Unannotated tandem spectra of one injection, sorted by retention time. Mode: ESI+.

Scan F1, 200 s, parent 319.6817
81.0773 (201); 86.1035 (417); 98.9900 (212); 104.1118 (637); 125.0045 (794); 131.0080 (395); 136.9364 (395); 147.0038 (209); 149.0197 (304); 154.9486 (900); 172.9558 (538); 179.9825 (139); 184.0782 (721); 190.9416 (168); 190.9656 (999); 216.9827 (139); 256.1525 (139); 274.0321 (157)

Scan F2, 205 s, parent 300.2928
79.0637 (162); 81.0771 (199); 83.0917 (139); 104.1130 (275); 105.0730 (142); 107.0934 (195); 118.9263 (122); 125.0088 (185); 136.9364 (394); 154.9463 (480); 172.9572 (999); 184.0791 (232); 190.9654 (347); 216.9818 (122); 240.1026 (162); 282.2850 (304); 298.3618 (275); 300.2904 (298)

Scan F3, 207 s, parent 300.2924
81.0773 (712); 86.1027 (287); 91.0617 (303); 98.9886 (176); 104.1148 (205); 118.9269 (369); 131.0096 (209); 136.9370 (962); 154.9492 (643); 156.9652 (180); 172.9569 (708); 184.0757 (197); 190.9676 (999); 192.9733 (237); 198.9707 (205); 282.2831 (401); 283.2640 (279); 300.2921 (958)

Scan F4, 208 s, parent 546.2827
79.0620 (177); 81.0769 (79); 86.1034 (478); 91.0616 (110); 93.0776 (169); 95.0923 (126); 97.0755 (48); 98.9903 (126); 104.1142 (180); 125.0058 (421); 133.1071 (47); 143.0888 (52); 172.9579 (53); 184.0785 (999); 185.0848 (54); 339.2888 (57); 361.2814 (103); 487.2755 (54)

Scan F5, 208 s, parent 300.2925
81.0767 (176); 85.1102 (267); 86.1025 (345); 93.0740 (183); 104.1147 (243); 110.9841 (151); 125.0050 (369); 136.9375 (999); 145.1118 (172); 154.9445 (595); 171.0406 (176); 172.9555 (746); 183.0327 (158); 184.0813 (218); 190.9689 (834); 198.9697 (183); 210.9319 (169); 300.2882 (162)

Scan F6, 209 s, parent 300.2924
79.0297 (134); 94.9499 (145); 95.0928 (264); 102.9767 (180); 104.1129 (272); 105.0584 (176); 118.9267 (241); 125.0063 (138); 136.9394 (835); 140.9890 (188); 154.9470 (562); 161.9885 (142); 172.9586 (999); 184.0780 (184); 190.9660 (727); 198.9693 (253); 216.9834 (195); 282.2869 (138)

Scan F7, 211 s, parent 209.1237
79.0600 (158); 80.0578 (143); 81.0769 (161); 84.9673 (999); 91.0604 (236); 95.0549 (202); 96.0504 (121); 97.9799 (146); 102.9799 (130); 105.0481 (149); 105.0757 (282); 107.0349 (168); 116.9922 (171); 131.0074 (127); 149.0190 (245); 167.0311 (115); 169.0252 (127); 171.0529 (115)

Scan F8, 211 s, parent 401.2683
79.0629 (104); 85.0339 (100); 86.1049 (245); 91.0598 (118); 109.1084 (114); 119.0924 (93); 125.0272 (114); 131.0040 (100); 136.9357 (107); 145.1075 (97); 180.9542 (107); 188.9626 (159); 200.0478 (114); 201.1640 (121); 228.9144 (114); 337.2040 (138); 399.3059 (999); 401.2701 (166)

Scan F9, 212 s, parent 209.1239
74.9831 (126); 81.0459 (158); 84.9670 (999); 91.0617 (672); 95.1012 (115); 98.9802 (198); 105.0761 (284); 107.0891 (147); 111.9979 (169); 113.0439 (140); 116.9888 (320); 131.0059 (363); 131.0903 (165); 137.0214 (205); 149.0179 (446); 162.0101 (198); 167.0286 (201); 172.1045 (155)

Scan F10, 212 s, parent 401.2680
79.0644 (385); 91.0610 (222); 105.0524 (124); 114.0032 (124); 117.0723 (124); 124.0566 (128); 125.0065 (117); 136.9362 (147); 142.0809 (124); 172.9612 (124); 202.7600 (162); 266.8902 (136); 308.8812 (128); 339.2220 (162); 341.2389 (136); 399.2732 (151); 399.3115 (999); 401.2672 (894)

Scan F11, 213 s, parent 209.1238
79.0623 (249); 84.9673 (999); 91.0605 (414); 93.0687 (108); 98.9812 (132); 102.9761 (366); 103.0620 (99); 105.0070 (108); 105.0528 (102); 105.0818 (126); 109.0394 (108); 120.9870 (117); 125.9946 (180); 131.0050 (117); 149.0160 (207); 150.0205 (132); 164.1175 (93); 167.0317 (189)

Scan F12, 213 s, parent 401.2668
92.0318 (57); 105.0698 (70); 120.1020 (61); 131.0947 (53); 141.0721 (64); 172.9559 (74); 181.0566 (63); 190.9621 (68); 192.9124 (52); 236.0014 (55); 246.9519 (61); 310.3235 (77); 321.2176 (61); 370.8701 (63); 377.8503 (55); 379.2465 (63); 399.3092 (999); 401.2706 (219)

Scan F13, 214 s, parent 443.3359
86.1031 (108); 91.0639 (43); 105.0524 (40); 110.0687 (30); 125.0048 (37); 136.9372 (63); 154.9459 (60); 172.9577 (68); 184.0729 (77); 216.9787 (72); 229.9924 (33); 246.9965 (54); 276.9011 (36); 339.2222 (46); 425.0607 (46); 439.1820 (30); 441.4721 (29); 443.3342 (999)

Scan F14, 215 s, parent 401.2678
81.0432 (67); 85.0365 (197); 91.0614 (62); 98.9925 (141); 105.0761 (81); 134.0771 (60); 184.0829 (98); 190.9678 (135); 264.9092 (64); 288.8002 (64); 333.9099 (71); 337.2032 (102); 339.2228 (77); 382.4062 (85); 398.7733 (71); 399.2183 (79); 399.3104 (999); 401.2686 (85)

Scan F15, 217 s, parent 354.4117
81.0777 (236); 82.0743 (53); 85.1109 (53); 86.1003 (57); 105.0798 (73); 119.9524 (59); 123.0005 (51); 154.9473 (126); 172.9517 (97); 180.9696 (53); 192.9903 (55); 194.9582 (51); 208.1497 (66); 225.0497 (51); 228.9774 (53); 267.1609 (71); 303.1824 (112); 354.4085 (999)

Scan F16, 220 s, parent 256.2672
79.0615 (43); 81.0814 (101); 84.9673 (77); 88.0819 (309); 102.0960 (85); 116.9778 (161); 118.9796 (45); 126.9679 (50); 135.9704 (54); 136.9354 (50); 149.9491 (58); 154.9738 (85); 172.9548 (61); 173.9456 (46); 187.9911 (42); 190.0072 (76); 235.9030 (42); 256.2658 (999)

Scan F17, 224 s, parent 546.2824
83.0936 (52); 86.1034 (233); 91.0592 (71); 93.0772 (114); 98.9927 (90); 104.1125 (46); 105.0512 (46); 105.0761 (100); 119.0908 (103); 125.0054 (376); 129.0767 (42); 154.9479 (40); 184.0785 (999); 185.0775 (58); 208.0015 (41); 361.2756 (115); 363.2953 (67); 544.3443 (53)

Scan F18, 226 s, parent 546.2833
79.0619 (53); 81.0775 (111); 84.0880 (38); 86.1040 (369); 88.0468 (61); 91.0616 (93); 95.0934 (84); 98.9898 (68); 104.1147 (72); 105.0760 (122); 117.0755 (42); 119.0936 (67); 125.0051 (481); 131.0912 (58); 136.9376 (70); 184.0773 (999); 185.0818 (106); 544.3383 (62)

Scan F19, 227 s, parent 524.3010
79.0615 (58); 81.0775 (118); 83.0948 (61); 86.1037 (450); 87.1059 (59); 88.0460 (171); 95.0897 (96); 98.9909 (316); 104.1123 (239); 109.1090 (47); 117.0018 (56); 125.0054 (513); 184.0783 (999); 337.2747 (124); 339.2907 (139); 341.3075 (106); 342.3123 (50); 522.3637 (51)

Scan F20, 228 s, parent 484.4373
81.0771 (130); 85.0357 (999); 86.0385 (52); 86.1025 (107); 98.9913 (60); 104.1141 (124); 116.9909 (61); 125.0073 (76); 136.9385 (50); 154.9474 (50); 172.9548 (55); 184.0826 (64); 190.9674 (86); 310.3107 (250); 313.2037 (51); 335.0024 (49); 341.3091 (77); 484.4438 (278)

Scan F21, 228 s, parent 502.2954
77.0472 (215); 79.0627 (395); 81.0786 (999); 86.1043 (441); 91.0639 (511); 93.0760 (226); 95.0914 (325); 105.0534 (267); 105.0754 (424); 119.0886 (313); 129.0592 (372); 133.1090 (464); 151.1591 (267); 154.9439 (453); 184.0771 (598); 208.9352 (244); 361.2844 (650); 502.3000 (250)

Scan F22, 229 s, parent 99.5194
74.9470 (55); 79.0050 (139); 79.0267 (166); 87.0119 (111); 88.0117 (258); 90.9482 (87); 92.9559 (79); 94.9482 (111); 96.0162 (63); 97.0186 (999); 98.0150 (238)

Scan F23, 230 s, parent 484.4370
79.0609 (58); 85.0357 (999); 86.0441 (43); 86.1029 (61); 104.1157 (58); 105.0773 (63); 125.0067 (116); 129.0710 (45); 129.0883 (74); 134.0960 (49); 144.1078 (66); 172.9562 (74); 184.0794 (159); 190.9643 (130); 229.0499 (43); 310.3141 (118); 311.3147 (51); 484.4390 (340)

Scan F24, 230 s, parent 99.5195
77.0052 (73); 88.0111 (57); 88.0341 (71); 92.9553 (114); 94.9515 (142); 95.9589 (57); 97.0163 (999); 98.0152 (193)

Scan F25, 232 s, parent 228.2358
79.0590 (287); 84.0919 (254); 84.9658 (196); 95.0261 (116); 108.9894 (156); 112.9989 (105); 116.9791 (105); 118.9758 (142); 119.9844 (134); 128.9513 (105); 129.0789 (124); 131.0083 (203); 135.1161 (164); 137.1386 (120); 148.9704 (116); 174.0167 (113); 190.1288 (113); 228.2378 (999)

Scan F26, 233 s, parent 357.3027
79.0618 (444); 80.0686 (105); 81.0768 (999); 83.0931 (577); 86.1043 (163); 91.0615 (117); 93.0775 (254); 95.0922 (448); 97.0718 (134); 98.9890 (192); 105.0785 (116); 107.0918 (170); 109.1079 (415); 121.1074 (113); 125.0048 (127); 154.9454 (140); 190.9670 (168); 199.0656 (103)

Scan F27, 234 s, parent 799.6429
79.0629 (22); 81.0775 (19); 84.0255 (30); 86.1041 (63); 93.0764 (15); 95.0941 (15); 125.0054 (53); 163.0210 (21); 172.9590 (18); 184.0773 (477); 185.0849 (40); 204.0736 (15); 279.2786 (18); 339.2208 (14); 457.3370 (21); 515.7932 (15); 782.6146 (17); 799.6429 (999)

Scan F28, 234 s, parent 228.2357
79.0718 (122); 84.0896 (125); 89.9491 (115); 91.0608 (178); 93.0762 (99); 93.9627 (86); 103.0474 (119); 104.9517 (96); 112.9964 (135); 118.9711 (228); 127.9688 (135); 128.9673 (142); 171.0027 (185); 182.9862 (86); 204.9315 (129); 208.2202 (125); 213.1455 (86); 228.2369 (999)

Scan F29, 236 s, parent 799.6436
79.0620 (9); 81.0774 (18); 86.1032 (55); 98.9917 (12); 104.1170 (10); 125.0057 (49); 143.0464 (9); 153.0934 (11); 172.9580 (9); 182.0948 (14); 184.0776 (264); 185.0821 (22); 246.9891 (11); 264.2713 (11); 331.2308 (9); 341.1838 (10); 437.3563 (10); 799.6439 (999)

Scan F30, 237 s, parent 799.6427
81.0766 (22); 84.0289 (16); 86.1037 (106); 87.1017 (14); 91.0633 (12); 93.0696 (16); 95.0912 (14); 109.1060 (14); 125.0051 (62); 153.0959 (16); 167.1137 (12); 184.0777 (368); 185.0830 (19); 243.1733 (12); 311.1714 (12); 341.3034 (12); 436.3569 (12); 799.6439 (999)

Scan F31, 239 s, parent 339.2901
79.0615 (206); 84.9699 (179); 104.1159 (238); 119.0920 (211); 128.9949 (206); 131.0047 (641); 140.9852 (293); 145.0002 (330); 147.0027 (252); 149.0149 (197); 152.9751 (220); 173.0135 (238); 190.9673 (293); 203.0284 (275); 203.0753 (215); 315.2305 (220); 318.2485 (225); 339.2881 (999)

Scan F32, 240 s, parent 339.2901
84.0234 (115); 92.0657 (118); 99.9896 (132); 111.9893 (162); 112.9952 (128); 116.9901 (236); 118.0083 (125); 131.0076 (122); 142.9836 (179); 143.0009 (192); 169.0188 (138); 174.9973 (149); 189.0081 (122); 217.0251 (122); 299.2299 (196); 317.2408 (125); 337.2065 (236); 339.2861 (999)

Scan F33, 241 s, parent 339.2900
81.0757 (204); 102.9773 (208); 116.9863 (152); 128.9934 (111); 131.0088 (152); 147.0096 (167); 149.0169 (282); 151.0041 (119); 151.0442 (160); 167.0419 (160); 175.0020 (115); 185.0448 (149); 190.9595 (145); 197.1572 (130); 200.0069 (126); 237.1299 (156); 337.1637 (215); 339.2882 (999)

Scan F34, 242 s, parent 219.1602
79.0614 (147); 81.0769 (115); 84.0235 (234); 93.0789 (110); 98.9838 (706); 105.0480 (137); 112.9974 (197); 119.0076 (101); 131.0067 (678); 149.0183 (999); 153.0148 (137); 167.0249 (536); 170.9616 (119); 171.0253 (110); 183.0778 (128); 187.1420 (275); 193.0469 (115); 207.1413 (179)

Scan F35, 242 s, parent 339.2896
95.0912 (101); 105.1176 (94); 116.9913 (114); 119.0926 (104); 128.9892 (104); 131.0074 (337); 149.0158 (243); 157.0129 (126); 158.9913 (101); 167.0445 (101); 172.9616 (221); 193.0480 (97); 210.9372 (126); 263.1635 (94); 316.9971 (120); 337.2060 (169); 337.2838 (169); 339.2906 (999)

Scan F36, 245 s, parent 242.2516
79.0081 (102); 81.0785 (254); 89.9588 (88); 95.0951 (169); 119.9651 (88); 122.9561 (78); 124.0078 (95); 131.0110 (152); 132.0534 (78); 133.0112 (146); 135.9727 (95); 139.0131 (95); 158.1066 (75); 161.0991 (102); 172.0725 (122); 205.0340 (88); 224.2356 (85); 242.2518 (999)

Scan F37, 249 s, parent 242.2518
81.0776 (80); 83.0947 (92); 84.0893 (360); 85.1078 (86); 93.0465 (77); 93.0764 (83); 98.0648 (92); 101.9528 (111); 120.0386 (114); 129.0324 (77); 136.9381 (108); 168.9885 (95); 169.0564 (83); 171.0198 (77); 190.9601 (92); 228.1008 (105); 231.0910 (105); 242.2515 (999)

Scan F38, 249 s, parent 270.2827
79.0620 (61); 97.1048 (51); 97.9728 (49); 106.0678 (73); 108.9860 (49); 116.9761 (39); 126.9722 (75); 128.9570 (68); 172.9577 (39); 175.9931 (82); 190.9628 (92); 198.8745 (90); 200.0289 (58); 210.0031 (61); 228.2407 (90); 228.9809 (61); 248.9895 (70); 270.2843 (999)

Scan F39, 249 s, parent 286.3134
79.0666 (206); 84.9694 (123); 88.0826 (440); 100.9503 (87); 116.9742 (111); 130.1308 (87); 132.9653 (115); 149.0149 (83); 156.1004 (83); 183.0413 (91); 214.2167 (83); 216.2267 (95); 230.8913 (95); 242.8941 (87); 256.9824 (91); 268.3000 (202); 284.2942 (999); 286.3127 (246)

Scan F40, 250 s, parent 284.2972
81.0527 (40); 85.1093 (59); 88.0824 (109); 98.9913 (41); 99.8795 (41); 102.0968 (134); 111.0913 (40); 116.1127 (50); 118.9234 (54); 125.0028 (71); 136.9342 (57); 166.9494 (40); 174.9557 (54); 174.9898 (53); 190.9598 (42); 243.2610 (37); 248.9007 (42); 284.2978 (999)

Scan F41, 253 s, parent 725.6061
79.0620 (10); 81.0261 (7); 81.0389 (6); 81.0773 (8); 82.0700 (8); 86.1037 (34); 91.0595 (11); 95.0922 (21); 125.0037 (22); 153.0954 (7); 167.1121 (8); 181.0422 (6); 181.1226 (6); 184.0774 (111); 185.0795 (18); 204.0971 (9); 365.3044 (13); 725.6063 (999)

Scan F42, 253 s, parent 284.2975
81.0768 (60); 87.0898 (35); 88.0818 (165); 91.0607 (29); 97.0709 (90); 100.0837 (46); 102.0954 (44); 105.0521 (34); 111.0886 (29); 116.1129 (44); 121.1042 (59); 136.0655 (31); 192.8754 (30); 200.2112 (56); 242.2487 (51); 247.2466 (44); 265.2588 (36); 284.2975 (999)

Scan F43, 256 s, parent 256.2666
83.0926 (154); 84.0905 (76); 85.0756 (94); 85.0905 (103); 131.9987 (70); 135.9681 (79); 151.0321 (82); 154.9457 (76); 160.9908 (136); 177.0073 (88); 194.1501 (91); 194.9136 (130); 223.0344 (103); 224.1148 (103); 228.9074 (106); 232.1736 (73); 235.9422 (94); 256.2656 (999)

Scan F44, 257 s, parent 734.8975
81.0758 (56); 86.1037 (264); 96.0503 (60); 104.1135 (47); 125.0051 (174); 126.0609 (138); 144.0706 (55); 171.0000 (55); 176.0285 (46); 182.0188 (47); 184.0778 (999); 204.0883 (81); 232.0698 (115); 264.2701 (165); 279.0458 (106); 450.7936 (130); 466.1346 (54); 734.8947 (72)

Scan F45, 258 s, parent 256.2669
75.0525 (42); 79.0635 (76); 81.0761 (32); 83.0921 (149); 84.0892 (239); 85.0967 (60); 92.9925 (40); 95.0941 (35); 98.1158 (35); 135.0026 (35); 135.9780 (33); 136.9291 (44); 157.0094 (32); 183.1199 (43); 183.9212 (44); 211.0839 (48); 252.9443 (33); 256.2672 (999)

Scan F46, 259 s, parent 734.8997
84.0530 (68); 86.1035 (334); 98.9913 (64); 125.0050 (242); 126.0639 (106); 144.0698 (118); 158.9997 (68); 177.0114 (69); 184.0781 (999); 185.0819 (77); 219.0204 (104); 232.0706 (147); 237.0330 (86); 261.0302 (59); 264.2721 (277); 279.0400 (69); 450.7888 (69); 734.8981 (82)

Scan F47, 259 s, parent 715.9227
82.0725 (64); 84.0518 (205); 86.1036 (177); 96.0515 (55); 98.0700 (85); 99.0497 (51); 125.0057 (192); 126.0610 (398); 138.0606 (231); 144.0713 (170); 184.0778 (999); 185.0811 (97); 186.0812 (185); 204.0909 (154); 252.2678 (71); 264.2721 (754); 265.2773 (142); 520.5030 (89)

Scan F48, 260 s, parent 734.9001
82.0720 (45); 84.0518 (86); 86.1040 (192); 98.9825 (82); 104.1151 (85); 125.0061 (137); 126.0602 (156); 138.0607 (74); 158.0193 (45); 177.0131 (50); 184.0780 (999); 185.0793 (83); 189.0128 (59); 232.0680 (133); 264.2710 (172); 279.0383 (68); 466.1412 (54); 734.8960 (132)

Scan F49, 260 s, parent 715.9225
79.0611 (66); 81.0795 (77); 82.0732 (77); 84.0513 (153); 86.1043 (265); 96.0501 (108); 125.0064 (294); 126.0612 (502); 127.0451 (61); 138.0604 (298); 144.0727 (242); 184.0781 (999); 185.0808 (82); 186.0825 (197); 204.0922 (133); 264.2714 (641); 282.2892 (92); 520.5153 (83)

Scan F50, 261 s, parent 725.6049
81.0778 (142); 83.0915 (40); 84.0487 (60); 86.1042 (185); 91.0615 (53); 93.0784 (43); 107.0828 (44); 125.0048 (45); 184.0499 (56); 184.0784 (759); 185.0779 (63); 264.2724 (70); 341.3097 (42); 423.3506 (56); 465.3595 (42); 707.6034 (42); 723.5867 (114); 725.6038 (999)

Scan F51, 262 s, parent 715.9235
84.0519 (200); 86.1048 (242); 96.0510 (116); 98.0654 (108); 109.0328 (75); 109.1091 (66); 125.0060 (154); 126.0604 (264); 138.0612 (227); 144.0706 (387); 184.0785 (999); 186.0816 (207); 204.0902 (120); 264.2719 (487); 265.2755 (87); 282.2833 (83); 407.1710 (74); 520.5074 (79)

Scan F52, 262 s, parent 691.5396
83.0938 (11); 86.1036 (254); 87.1079 (12); 98.9908 (14); 104.1142 (48); 125.0058 (215); 143.0155 (18); 184.0781 (999); 185.0824 (66); 691.5497 (22)

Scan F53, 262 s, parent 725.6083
81.0771 (86); 95.0933 (79); 107.1021 (52); 125.0073 (132); 138.0617 (37); 172.9538 (37); 184.0773 (489); 185.0842 (91); 186.0787 (33); 203.0452 (29); 203.9641 (35); 204.0847 (35); 305.2840 (30); 341.3018 (40); 371.2273 (50); 721.9661 (45); 723.5834 (58); 725.6089 (999)

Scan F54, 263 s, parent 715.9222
81.0412 (55); 81.0787 (53); 84.0502 (181); 86.1037 (300); 96.0514 (117); 97.0357 (75); 125.0052 (133); 126.0600 (331); 138.0623 (170); 144.0723 (289); 168.0704 (61); 184.0765 (999); 186.0816 (141); 204.0872 (111); 264.2713 (514); 265.2719 (82); 520.5132 (50); 530.4595 (66)

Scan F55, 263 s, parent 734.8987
82.0725 (34); 86.1036 (214); 87.1071 (40); 98.9851 (54); 109.1095 (51); 125.0058 (163); 126.0607 (74); 138.0614 (58); 159.0055 (43); 184.0782 (999); 185.0792 (70); 186.0808 (46); 200.0275 (35); 209.0190 (35); 232.0688 (115); 237.0317 (66); 264.2694 (113); 653.8797 (44)

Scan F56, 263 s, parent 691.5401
86.1041 (311); 87.1063 (19); 98.9919 (15); 104.1140 (35); 125.0062 (318); 143.0144 (12); 184.0783 (999); 185.0808 (68); 691.5384 (18)

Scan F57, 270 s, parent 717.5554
81.0768 (28); 84.0516 (22); 86.1032 (218); 87.1076 (16); 98.9898 (18); 104.1146 (22); 125.0054 (260); 126.0623 (29); 138.0598 (12); 144.0716 (33); 184.0780 (999); 185.0807 (46); 186.0798 (21); 204.0886 (16); 264.2728 (43); 265.2751 (10)

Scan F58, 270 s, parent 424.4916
81.0807 (122); 88.9766 (80); 116.9905 (135); 140.9894 (167); 146.9997 (172); 152.1416 (87); 154.9462 (115); 155.0024 (112); 158.1135 (92); 167.0015 (87); 171.0328 (90); 174.9940 (112); 176.9898 (137); 177.0167 (105); 190.9668 (80); 229.0901 (82); 331.2302 (100); 424.4905 (999)

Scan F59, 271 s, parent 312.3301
79.0643 (73); 81.0744 (58); 83.0915 (54); 88.0817 (414); 89.0827 (82); 93.0754 (41); 95.0915 (47); 135.0370 (54); 157.9839 (65); 160.0249 (76); 176.0954 (45); 215.1613 (54); 253.2709 (43); 256.2670 (43); 270.2817 (296); 271.2955 (63); 310.3181 (73); 312.3277 (999)

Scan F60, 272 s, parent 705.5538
81.0770 (25); 86.1036 (255); 87.1068 (12); 93.0785 (11); 95.0931 (21); 98.9912 (13); 104.1134 (34); 109.1069 (17); 125.0058 (206); 184.0780 (999); 185.0801 (50); 705.5511 (13)

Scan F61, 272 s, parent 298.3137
85.1066 (74); 105.9898 (52); 107.0887 (49); 109.1066 (101); 145.1422 (88); 183.9169 (38); 185.0127 (66); 252.2330 (79); 254.1367 (63); 256.2646 (110); 270.2825 (88); 270.8123 (63); 279.0571 (47); 282.2814 (74); 296.2830 (52); 298.3099 (999)

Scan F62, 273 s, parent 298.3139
83.0924 (82); 85.1084 (104); 95.0939 (130); 119.0888 (101); 160.0945 (82); 171.0439 (120); 211.2266 (63); 223.0291 (54); 233.2292 (63); 253.1103 (79); 256.2673 (259); 298.3120 (999)

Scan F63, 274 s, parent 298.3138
88.0817 (128); 95.0946 (102); 97.1090 (57); 98.1095 (80); 99.0895 (54); 147.1149 (57); 155.0047 (63); 158.0063 (80); 191.1810 (51); 213.9715 (60); 248.9396 (80); 266.9572 (57); 285.0178 (91); 298.3144 (999)

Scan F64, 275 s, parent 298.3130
105.0783 (47); 106.8543 (27); 107.0914 (51); 148.1250 (29); 190.9352 (45); 191.9319 (40); 196.0965 (38); 211.0341 (33); 211.0603 (22); 256.2685 (126); 258.2826 (40); 296.2856 (34); 298.3134 (999)

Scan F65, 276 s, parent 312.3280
79.0593 (54); 83.0919 (23); 86.1102 (47); 88.0822 (196); 121.1060 (19); 130.0007 (52); 148.9937 (26); 156.0796 (32); 173.9234 (45); 240.9325 (44); 259.7865 (34); 266.1359 (39); 271.2768 (39); 276.2276 (41); 279.2353 (29); 310.2477 (42); 310.3176 (44); 312.3277 (999)

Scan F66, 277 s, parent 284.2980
79.0649 (22); 81.0798 (57); 83.0932 (85); 84.0881 (298); 85.0905 (22); 93.0751 (20); 95.0928 (35); 96.0895 (22); 97.1083 (29); 98.1038 (90); 99.1110 (16); 116.9878 (19); 126.1311 (16); 228.9017 (14); 266.2890 (90); 267.2915 (14); 282.2792 (17); 284.2981 (999)

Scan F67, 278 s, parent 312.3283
81.0756 (55); 83.0918 (55); 88.0845 (190); 95.0954 (90); 111.0279 (52); 117.9781 (50); 148.9962 (33); 159.9763 (55); 172.0528 (52); 172.0945 (83); 226.1599 (33); 243.9327 (55); 270.2885 (69); 287.8806 (31); 289.7249 (48); 310.3201 (62); 312.3282 (999)

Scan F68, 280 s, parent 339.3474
79.0609 (316); 81.0776 (578); 83.0563 (128); 83.0927 (999); 84.0895 (123); 86.0672 (237); 91.0625 (119); 93.0772 (279); 95.0919 (463); 97.1089 (166); 100.0821 (245); 107.0934 (267); 111.0856 (150); 121.1079 (262); 135.1217 (286); 198.1912 (164); 303.3075 (241); 321.3163 (147)

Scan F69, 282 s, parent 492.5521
83.0943 (37); 85.1077 (14); 91.9297 (12); 95.0922 (22); 97.0980 (21); 98.9921 (12); 125.0106 (11); 149.1377 (15); 184.0780 (36); 240.2759 (13); 242.2896 (50); 243.2951 (20); 268.3129 (11); 270.3201 (46); 489.2154 (13); 489.5104 (14); 490.5316 (44); 492.5524 (999)

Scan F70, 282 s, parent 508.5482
81.0793 (112); 82.0742 (52); 83.0911 (40); 95.0920 (108); 97.1092 (118); 109.1059 (47); 238.2561 (58); 256.2670 (117); 256.3004 (62); 258.2578 (39); 266.2854 (60); 270.3137 (61); 284.2913 (53); 490.5369 (76); 491.5418 (67); 505.5541 (89); 506.5685 (271); 508.5494 (999)

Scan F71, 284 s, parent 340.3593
79.0616 (53); 81.0777 (106); 83.0548 (52); 83.0901 (70); 86.0695 (87); 88.0827 (350); 93.0719 (39); 95.0928 (38); 105.0552 (34); 111.0894 (58); 121.1071 (48); 135.1223 (50); 142.1264 (38); 158.9885 (41); 177.1674 (40); 321.3188 (49); 338.3449 (275); 340.3605 (999)

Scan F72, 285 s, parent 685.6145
79.0624 (24); 81.0779 (127); 86.1039 (304); 93.0777 (63); 95.0923 (81); 104.1128 (42); 107.0929 (47); 109.1068 (49); 119.0919 (45); 121.1065 (57); 123.1222 (34); 125.0057 (237); 133.1069 (39); 147.1217 (32); 149.1385 (29); 161.1357 (20); 184.0782 (999); 185.0791 (40)

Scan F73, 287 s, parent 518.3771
81.0779 (67); 95.0923 (53); 147.1227 (101); 173.0401 (221); 229.0988 (42); 249.0714 (992); 250.0738 (176); 270.3200 (124); 293.2963 (44); 298.3515 (92); 305.1320 (718); 306.1367 (103); 361.1950 (999); 362.1995 (236); 417.2584 (355); 418.2581 (119); 473.3165 (198); 474.3288 (71)

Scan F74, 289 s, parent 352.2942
79.0633 (72); 80.0644 (66); 81.0750 (37); 82.0725 (248); 84.0498 (28); 86.1032 (518); 87.1061 (42); 95.0803 (42); 96.0867 (50); 98.9906 (156); 104.1133 (116); 105.0492 (33); 124.9612 (31); 125.0057 (536); 184.0786 (999); 185.0833 (31); 264.2725 (670); 265.2745 (110)

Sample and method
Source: Mus musculus
MS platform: impact
Study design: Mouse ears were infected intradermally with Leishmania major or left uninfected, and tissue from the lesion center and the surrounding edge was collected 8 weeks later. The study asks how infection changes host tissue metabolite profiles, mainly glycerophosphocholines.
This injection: treatment: Leishmania major infection; material: ear tissue, lesion site or matched center; time: 8 weeks post-infection; extract: organic (dichloromethane:methanol 3:1)
Dataset: Leishmania major ear infection Apr 2017
Accession: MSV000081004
